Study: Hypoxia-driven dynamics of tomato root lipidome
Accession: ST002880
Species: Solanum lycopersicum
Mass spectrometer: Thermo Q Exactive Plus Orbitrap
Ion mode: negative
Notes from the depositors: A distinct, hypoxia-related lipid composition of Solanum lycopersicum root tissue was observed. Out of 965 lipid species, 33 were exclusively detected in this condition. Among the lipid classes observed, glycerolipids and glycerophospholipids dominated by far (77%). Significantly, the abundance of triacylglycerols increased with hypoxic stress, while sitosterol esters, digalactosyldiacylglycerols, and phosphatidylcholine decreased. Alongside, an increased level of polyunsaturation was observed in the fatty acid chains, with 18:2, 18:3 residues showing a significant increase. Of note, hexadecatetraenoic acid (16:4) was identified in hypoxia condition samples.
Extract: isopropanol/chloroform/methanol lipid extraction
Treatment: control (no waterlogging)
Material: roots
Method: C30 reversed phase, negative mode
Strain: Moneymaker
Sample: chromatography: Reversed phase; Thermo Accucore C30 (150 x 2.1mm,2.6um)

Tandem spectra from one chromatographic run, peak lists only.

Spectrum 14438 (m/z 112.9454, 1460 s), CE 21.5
68.994 100

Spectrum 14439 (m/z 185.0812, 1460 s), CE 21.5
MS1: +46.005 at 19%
52.051 11
63.026 9
78.919 11
78.924 10
79.881 9
110.897 9
111.140 9
123.080 10
125.096 28
138.890 26
140.899 45
141.091 100
156.894 54
185.081 69

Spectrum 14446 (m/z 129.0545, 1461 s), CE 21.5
81.930 23
85.028 100
99.924 36
101.023 43
129.055 42

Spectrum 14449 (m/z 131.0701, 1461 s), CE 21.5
85.064 32
87.044 76
99.924 45
113.925 100
131.070 36

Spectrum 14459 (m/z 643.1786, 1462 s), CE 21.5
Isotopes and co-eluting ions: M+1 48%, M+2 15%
100.932 19
115.919 54
158.974 100

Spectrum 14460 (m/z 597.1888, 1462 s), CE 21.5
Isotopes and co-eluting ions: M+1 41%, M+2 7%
100.932 17
112.984 10
115.920 39
158.974 100

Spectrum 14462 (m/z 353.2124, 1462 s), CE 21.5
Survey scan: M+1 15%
52.521 2
68.261 2
68.420 2
70.519 5
70.523 11
80.357 2
106.798 2
115.859 2
121.973 2
353.212 100

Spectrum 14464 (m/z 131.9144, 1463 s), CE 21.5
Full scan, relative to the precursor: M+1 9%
70.883 6
99.924 7
100.932 6
115.919 100

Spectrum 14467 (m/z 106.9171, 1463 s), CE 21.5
65.997 29
71.056 22
71.062 33
71.065 26
89.924 28
106.917 100

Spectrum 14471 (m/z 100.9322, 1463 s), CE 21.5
83.930 1
100.932 100

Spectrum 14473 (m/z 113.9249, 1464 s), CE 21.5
59.049 4
68.994 89
69.998 72
97.930 11
113.925 100

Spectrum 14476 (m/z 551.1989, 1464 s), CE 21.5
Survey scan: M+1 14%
68.994 9
112.984 100

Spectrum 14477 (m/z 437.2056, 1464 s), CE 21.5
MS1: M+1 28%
68.994 10
112.984 100

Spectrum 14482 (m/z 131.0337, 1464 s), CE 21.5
71.930 8
84.014 5
85.064 17
87.044 43
99.924 45
113.925 100
131.034 21

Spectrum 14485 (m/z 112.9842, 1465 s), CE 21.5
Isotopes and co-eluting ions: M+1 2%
68.994 100
112.984 10

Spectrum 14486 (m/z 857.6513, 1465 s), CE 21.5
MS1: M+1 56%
256.785 78
559.024 100
682.819 87
695.959 90
697.996 83

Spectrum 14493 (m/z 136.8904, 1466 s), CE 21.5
69.933 23
93.033 30
108.020 3
136.890 100

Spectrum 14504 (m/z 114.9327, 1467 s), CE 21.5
68.994 29
97.930 11
99.924 69
114.933 100

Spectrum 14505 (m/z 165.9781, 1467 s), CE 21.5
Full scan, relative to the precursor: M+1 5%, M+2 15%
68.026 1
70.035 5
70.039 7
119.923 1
165.978 100

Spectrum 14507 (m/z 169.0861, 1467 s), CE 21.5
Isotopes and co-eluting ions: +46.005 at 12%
71.012 5
71.049 6
89.116 4
97.065 8
125.059 15
125.096 100
141.091 6
169.086 41

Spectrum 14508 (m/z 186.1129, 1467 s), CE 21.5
70.950 10
70.955 5
125.096 68
127.888 3
139.888 6
141.903 4
142.897 18
158.892 27
186.113 100

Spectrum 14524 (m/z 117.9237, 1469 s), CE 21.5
99.924 64
100.925 10
117.927 100

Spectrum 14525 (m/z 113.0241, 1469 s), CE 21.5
68.994 100

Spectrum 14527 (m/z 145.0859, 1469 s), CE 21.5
83.049 5
99.924 5
100.932 53
101.059 6
101.932 6
115.919 100
116.919 8
116.927 4

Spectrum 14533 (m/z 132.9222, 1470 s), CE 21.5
100.932 7
115.919 100
116.920 5
132.922 19

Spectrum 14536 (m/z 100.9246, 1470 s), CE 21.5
70.033 2
70.037 7
100.925 100

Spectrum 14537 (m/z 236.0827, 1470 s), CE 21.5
59.898 5
70.059 56
91.930 31
92.953 6
94.878 5
103.919 23
107.925 9
145.929 10
146.937 7
155.874 6
174.009 32
176.024 92
178.040 100
190.928 8
203.940 18
219.849 6
236.083 24

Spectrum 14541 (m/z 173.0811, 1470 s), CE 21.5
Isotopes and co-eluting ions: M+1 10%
51.985 3
59.012 9
99.924 8
100.932 4
111.080 53
115.919 7
116.927 10
127.111 7
128.938 3
129.091 4
129.878 7
145.034 4
173.081 100

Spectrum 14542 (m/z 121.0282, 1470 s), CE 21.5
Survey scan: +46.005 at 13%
73.102 3
94.029 4
96.104 4
121.028 100

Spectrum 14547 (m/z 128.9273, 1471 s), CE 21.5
50.058 22
57.022 21
71.056 50
71.061 64
71.064 51
71.068 28
85.028 100
99.924 74
101.023 43
124.065 23

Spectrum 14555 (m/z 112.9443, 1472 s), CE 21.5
68.994 100

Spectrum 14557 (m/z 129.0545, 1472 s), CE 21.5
85.028 100
99.924 52
101.023 39
111.044 24
129.054 30

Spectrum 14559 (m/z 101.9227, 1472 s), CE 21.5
99.924 88
101.923 100

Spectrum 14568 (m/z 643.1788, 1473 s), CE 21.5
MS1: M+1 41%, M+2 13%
100.932 20
115.919 46
158.975 100

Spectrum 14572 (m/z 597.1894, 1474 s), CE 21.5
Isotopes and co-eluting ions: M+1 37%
100.932 21
112.984 14
115.919 40
158.974 100

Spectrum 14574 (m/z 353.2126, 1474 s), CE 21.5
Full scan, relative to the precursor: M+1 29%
66.464 2
70.250 3
70.254 13
73.273 2
80.187 2
82.651 2
108.944 2
128.230 2
193.142 2
353.212 100

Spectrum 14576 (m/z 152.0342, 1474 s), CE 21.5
56.982 4
91.930 17
92.927 7
93.945 4
108.044 5
109.940 4
120.896 7
141.847 4
152.034 100

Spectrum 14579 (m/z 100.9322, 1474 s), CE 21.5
83.929 1
100.932 100

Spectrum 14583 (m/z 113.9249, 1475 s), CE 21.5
68.994 100
69.998 92
97.930 13
113.925 96

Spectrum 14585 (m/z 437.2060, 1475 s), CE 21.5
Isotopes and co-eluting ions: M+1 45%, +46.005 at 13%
68.994 9
112.984 100

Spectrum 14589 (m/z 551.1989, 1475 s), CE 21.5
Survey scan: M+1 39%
68.994 8
112.984 100

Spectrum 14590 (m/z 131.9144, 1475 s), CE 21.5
99.925 8
100.932 6
115.919 100

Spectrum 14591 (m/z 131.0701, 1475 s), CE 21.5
85.064 28
87.044 55
99.924 19
110.122 7
113.023 9
113.925 100
121.977 7
131.070 45

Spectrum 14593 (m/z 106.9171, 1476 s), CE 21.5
65.997 26
71.055 23
71.061 54
71.064 36
106.917 100

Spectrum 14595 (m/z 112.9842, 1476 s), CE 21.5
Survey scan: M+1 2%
68.994 100
112.984 9

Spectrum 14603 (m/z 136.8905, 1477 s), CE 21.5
93.033 37
93.045 6
136.891 100

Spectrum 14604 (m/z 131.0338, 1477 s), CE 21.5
69.033 7
85.064 17
87.044 53
98.937 8
99.924 25
113.925 100
113.950 6
131.034 25

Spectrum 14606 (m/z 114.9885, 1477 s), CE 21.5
68.994 28
97.930 11
99.924 100

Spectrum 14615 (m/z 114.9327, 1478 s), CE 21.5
68.994 22
70.036 11
71.049 3
97.930 11
99.924 64
114.933 100

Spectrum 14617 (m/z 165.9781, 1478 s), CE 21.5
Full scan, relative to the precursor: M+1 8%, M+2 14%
51.038 1
65.948 1
73.062 1
165.978 100

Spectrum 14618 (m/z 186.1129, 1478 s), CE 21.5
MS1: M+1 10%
84.020 3
125.096 59
141.903 3
142.897 17
158.892 17
163.149 3
186.113 100

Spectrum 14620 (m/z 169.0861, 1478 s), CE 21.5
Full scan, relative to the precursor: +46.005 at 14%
70.888 4
71.049 8
97.065 9
125.059 13
125.096 100
132.963 4
133.055 5
169.086 48

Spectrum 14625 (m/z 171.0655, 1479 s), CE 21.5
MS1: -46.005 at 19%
71.056 18
71.061 25
71.064 23
109.064 11
123.934 9
125.095 10
127.075 100
127.112 13
169.142 10
171.065 57

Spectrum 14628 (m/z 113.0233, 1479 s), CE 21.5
68.994 100

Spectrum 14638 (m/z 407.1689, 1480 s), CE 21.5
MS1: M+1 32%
58.335 4
68.994 10
69.469 69
73.811 4
93.491 4
112.984 100
124.301 4

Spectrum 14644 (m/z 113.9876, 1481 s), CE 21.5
68.994 100
69.998 89
71.055 7
97.930 22
113.988 14

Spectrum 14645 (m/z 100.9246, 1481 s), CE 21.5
70.066 3
70.070 5
100.925 100

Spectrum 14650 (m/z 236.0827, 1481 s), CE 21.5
91.930 26
103.919 21
107.925 7
135.993 8
145.930 11
160.886 7
161.884 5
162.892 5
174.009 23
176.024 82
178.040 100
190.927 11
196.782 5
203.864 6
203.940 20
204.940 14
223.254 5
236.083 26

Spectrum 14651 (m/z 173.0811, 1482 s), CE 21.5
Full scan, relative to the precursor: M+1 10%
59.012 6
99.924 10
100.944 4
111.080 62
115.919 5
116.927 13
127.111 7
129.054 5
129.091 6
129.878 20
173.081 100

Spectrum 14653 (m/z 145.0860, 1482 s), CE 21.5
83.049 5
99.924 5
100.932 56
101.059 4
101.932 5
115.919 100
116.920 10

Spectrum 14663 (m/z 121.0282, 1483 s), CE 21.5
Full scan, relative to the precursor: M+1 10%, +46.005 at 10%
94.028 7
121.028 100

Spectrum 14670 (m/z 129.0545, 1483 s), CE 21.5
85.028 100
92.991 28
99.925 72
129.054 34

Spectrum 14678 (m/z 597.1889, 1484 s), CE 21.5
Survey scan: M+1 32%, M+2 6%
100.932 20
112.984 16
115.919 50
158.974 100
253.083 5
440.945 4

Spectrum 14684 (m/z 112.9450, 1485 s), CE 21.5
68.994 100

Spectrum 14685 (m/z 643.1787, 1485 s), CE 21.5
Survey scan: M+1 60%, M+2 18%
70.951 7
100.932 16
115.919 50
119.853 6
158.974 100
200.847 8
446.071 7
461.855 8
553.702 8

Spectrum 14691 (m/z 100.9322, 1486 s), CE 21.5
99.924 37
100.925 36
100.932 100
100.966 5
101.023 2

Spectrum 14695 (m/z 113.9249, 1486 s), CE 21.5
59.049 6
68.994 100
69.998 93
97.930 6
113.925 50

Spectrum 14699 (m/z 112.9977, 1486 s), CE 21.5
68.994 100

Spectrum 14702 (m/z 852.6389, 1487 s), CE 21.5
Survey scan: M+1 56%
100.926 4
100.932 16
115.919 51
158.974 100
230.765 5
487.371 4

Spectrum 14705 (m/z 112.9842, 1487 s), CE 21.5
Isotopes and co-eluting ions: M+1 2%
68.994 100
112.984 9

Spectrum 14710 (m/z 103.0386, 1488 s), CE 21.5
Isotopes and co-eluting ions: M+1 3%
57.033 100
59.049 26
100.924 6
103.039 30

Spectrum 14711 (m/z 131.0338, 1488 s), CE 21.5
60.940 12
85.064 25
87.044 100
113.925 54
131.034 41

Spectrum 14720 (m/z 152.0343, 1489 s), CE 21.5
91.930 17
92.928 6
125.096 5
152.034 100

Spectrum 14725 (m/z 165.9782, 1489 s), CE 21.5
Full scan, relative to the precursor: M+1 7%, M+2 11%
61.977 2
70.036 13
70.040 4
89.942 2
165.978 100
